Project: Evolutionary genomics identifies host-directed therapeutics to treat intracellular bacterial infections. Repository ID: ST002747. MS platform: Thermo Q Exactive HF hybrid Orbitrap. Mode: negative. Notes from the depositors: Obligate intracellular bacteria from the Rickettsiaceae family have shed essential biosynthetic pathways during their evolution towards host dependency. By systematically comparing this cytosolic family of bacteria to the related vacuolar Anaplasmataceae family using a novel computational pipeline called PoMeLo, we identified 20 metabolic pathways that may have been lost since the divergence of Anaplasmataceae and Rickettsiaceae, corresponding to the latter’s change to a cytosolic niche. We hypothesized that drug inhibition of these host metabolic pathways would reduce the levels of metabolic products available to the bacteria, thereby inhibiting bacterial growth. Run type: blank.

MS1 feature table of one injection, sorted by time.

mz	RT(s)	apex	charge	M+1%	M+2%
241.0722	338	2.4e5	2	29	-
484.1551	339	5.9e4	-	-	-
469.1360	339	5.0e4	-	-	-
234.0644	341	5.4e4	-	-	-
90.9876	341	2.4e5	-	-	-
116.9284	342	5.1e5	-	-	-
140.9859	342	2.5e5	-	-	-
160.8807	343	6.8e4	-	-	-
162.8784	343	6.0e4	-	-	-
233.9528	344	3.2e5	1	5	-
213.8952	344	3.1e5	-	-	-
215.8921	344	1.8e5	-	-	-
223.9240	344	1.6e5	-	-	-
63.9623	344	7.6e4	-	-	-
225.9211	344	6.9e4	1	23	-
219.9719	344	6.6e4	-	-	-
229.9371	344	6.5e4	-	-	-
126.9049	344	6.7e5	-	-	-
485.3379	344	5.7e5	1	23	4
126.8809	344	2.8e5	-	-	-
140.9860	346	2.6e5	-	-	-
191.8550	347	3.5e5	-	-	-
126.8808	347	3.2e5	-	-	-
141.8679	347	3.1e5	-	-	-
143.8650	347	1.9e5	-	-	-
216.8769	347	1.6e5	-	-	-
317.8302	347	1.3e5	-	-	-
259.8161	347	1.1e5	-	-	-
261.8923	347	5.2e4	-	-	-
205.8396	348	5.7e4	-	-	-
90.9873	348	2.3e5	-	-	-
160.8041	348	8.4e4	-	-	-
185.8656	348	2.3e5	-	-	-
315.8333	348	1.7e5	-	-	-
91.0193	348	2.3e5	-	-	-
140.9860	349	2.5e5	-	-	-
364.8720	350	5.4e4	-	-	-
126.9049	350	6.7e5	-	-	-
126.8809	350	3.0e5	-	-	-
486.7663	350	5.4e4	-	-	-
386.8412	351	3.7e5	-	-	-
102.9487	351	2.8e5	-	-	-
188.9330	351	2.0e5	-	-	-
160.8788	351	7.7e4	-	-	-
113.0072	351	4.9e4	-	-	-
190.9321	351	5.9e4	-	-	-
90.9997	352	6.4e4	-	-	-
162.8788	353	6.0e4	-	-	-
91.0188	354	1.6e5	-	-	-
162.8011	354	6.2e4	-	-	-
140.9860	354	2.7e5	-	-	-
160.8064	355	6.7e4	-	-	-
119.0168	356	5.3e4	-	-	-
162.8793	356	5.6e4	-	-	-
94.9808	357	3.2e5	-	-	-
173.0454	357	9.9e4	-	-	-
388.8414	357	5.7e4	-	-	-
97.9996	358	2.2e5	-	-	-
160.8038	359	9.3e4	-	-	-
264.9472	360	9.0e4	-	-	-
213.0118	360	7.6e4	-	-	-
387.8424	361	5.3e4	-	-	-
116.9284	361	4.5e5	-	-	-
140.9860	361	2.8e5	-	-	-
180.9729	361	8.6e4	-	-	-
113.0073	361	5.2e4	-	-	-
164.0386	362	3.0e5	-	-	-
116.9284	362	4.7e5	-	-	-
160.8500	363	5.0e4	-	-	-
321.9036	363	5.0e4	-	-	-
162.8023	365	7.6e4	-	-	-
385.8735	365	5.5e4	-	-	-
160.8787	366	9.7e4	-	-	-
160.8343	366	5.1e4	-	-	-
126.8809	366	3.2e5	-	-	-
384.8459	366	5.8e4	-	-	-
162.8469	366	5.2e4	-	-	-
230.8820	367	8.2e4	-	-	-
126.9049	367	6.0e5	-	-	-
126.8808	367	3.2e5	-	-	-
240.9108	367	3.6e5	-	-	-
378.8096	367	8.9e4	-	-	-
140.9860	369	3.2e5	-	-	-
166.8331	369	2.1e5	-	-	-
339.8382	369	1.2e5	-	-	-
165.8364	370	5.6e4	-	-	-
158.8466	370	4.2e5	-	-	-
163.8394	370	1.6e5	-	-	-
160.8800	370	1.1e5	-	-	-
162.8773	370	9.8e4	-	-	-
341.8356	370	5.7e4	-	-	-
161.8424	372	1.6e5	-	-	-
140.9860	373	3.3e5	-	-	-
184.0806	373	8.7e4	-	-	-
126.8809	373	3.6e5	-	-	-
340.8356	373	1.2e5	-	-	-
160.8057	373	8.7e4	-	-	-
162.8020	373	8.0e4	-	-	-
160.8482	373	6.1e4	-	-	-
170.9968	376	4.1e5	-	-	-
254.0355	376	2.4e5	-	-	-
281.0543	376	4.9e4	-	-	-
227.0165	376	3.7e5	-	-	-
129.9943	376	3.7e5	-	-	-
252.0384	376	3.7e5	-	-	-
80.9749	376	3.3e5	-	-	-
157.0133	376	2.9e5	-	-	-
131.9913	376	2.1e5	-	-	-
279.0573	376	1.6e5	-	-	-
82.9719	376	1.3e5	-	-	-
235.0482	376	1.1e5	-	-	-
229.0137	376	1.0e5	-	-	-
124.9839	376	1.0e5	-	-	-
184.0322	376	9.8e4	-	-	-
107.9938	376	9.0e4	-	-	-
97.9650	376	8.9e4	-	-	-
159.0105	376	8.0e4	-	-	-
140.0231	376	8.0e4	-	-	-
150.0519	376	7.2e4	-	-	-
245.0770	376	6.3e4	-	-	-
237.0453	376	6.2e4	-	-	-
262.0673	376	5.9e4	-	-	-
235.0295	376	4.9e4	-	-	-
225.0195	377	3.5e5	-	-	-
165.0223	377	2.8e5	1	7	-
172.9578	377	5.5e4	-	-	-
175.9811	377	5.0e4	-	-	-
146.9658	378	1.7e5	-	-	-
456.2007	378	9.8e4	1	28	-
142.9817	379	5.7e4	-	-	-
89.0245	380	7.2e5	-	-	-
140.9860	380	3.1e5	-	-	-
256.0988	380	8.8e4	-	-	-
339.8382	380	9.9e4	-	-	-
92.9199	380	7.8e4	-	-	-
160.8032	381	1.3e5	-	-	-
188.8615	382	1.0e5	-	-	-
160.8342	382	7.0e4	-	-	-
187.9098	382	4.9e4	-	-	-
160.8792	382	1.3e5	-	-	-
160.8806	383	1.3e5	-	-	-
91.0056	384	2.1e5	-	-	-
160.8343	384	7.6e4	-	-	-
130.9572	384	7.2e4	-	-	-
91.0068	385	1.0e5	-	-	-
90.9879	386	2.4e5	-	-	-
162.8313	386	6.1e4	-	-	-
91.0078	386	9.2e4	-	-	-
136.9097	388	2.7e5	-	-	-
187.8127	388	5.4e4	-	-	-
132.8394	388	5.3e4	-	-	-
98.9068	389	8.8e4	-	-	-
398.7943	389	8.6e4	-	-	-
134.8950	389	5.2e4	-	-	-
128.8780	390	2.7e5	-	-	-
258.9158	390	2.4e5	-	-	-
214.8799	390	3.4e5	-	-	-
104.9538	390	5.0e4	-	-	-
208.9345	390	5.5e4	-	-	-
100.9050	390	5.1e4	-	-	-
160.8344	390	9.0e4	-	-	-
140.9859	391	2.6e5	-	-	-
112.9877	391	5.0e4	-	-	-
376.8124	392	2.3e5	-	-	-
160.8355	392	6.3e4	-	-	-
368.7808	392	6.1e4	-	-	-
140.9859	393	2.4e5	-	-	-
162.8788	394	1.3e5	-	-	-
138.0195	394	5.8e4	-	-	-
321.9036	395	6.1e4	-	-	-
92.9199	395	9.6e4	-	-	-
248.8871	395	1.2e5	-	-	-
216.8768	395	1.1e5	-	-	-
408.8230	395	1.0e5	1	19	-
330.8069	395	9.5e4	-	-	-
335.8910	395	9.0e4	-	-	-
170.8331	395	5.3e4	-	-	-
180.8995	395	7.2e5	-	-	-
173.0041	395	1.3e5	-	-	-
196.8943	395	7.4e4	-	-	-
326.9033	395	6.4e4	-	-	-
388.7657	395	6.0e4	-	-	-
134.8361	396	5.0e4	-	-	-
138.8600	396	1.6e5	-	-	-
91.0000	396	7.3e4	-	-	-
240.8553	396	4.9e4	-	-	-
91.0193	396	2.5e5	-	-	-
130.9572	396	5.7e4	-	-	-
160.8346	397	9.2e4	-	-	-
182.8965	397	2.4e5	-	-	-
102.9568	397	1.5e5	-	-	-
138.9068	397	9.6e4	-	-	-
191.8550	398	3.9e5	-	-	-
141.8679	398	3.8e5	-	-	-
185.8656	398	2.5e5	-	-	-
325.8621	398	1.2e5	-	-	-
190.8583	398	7.7e4	-	-	-
142.9817	398	6.1e4	-	-	-
232.7638	398	5.1e4	-	-	-
172.8677	398	5.5e5	-	-	-
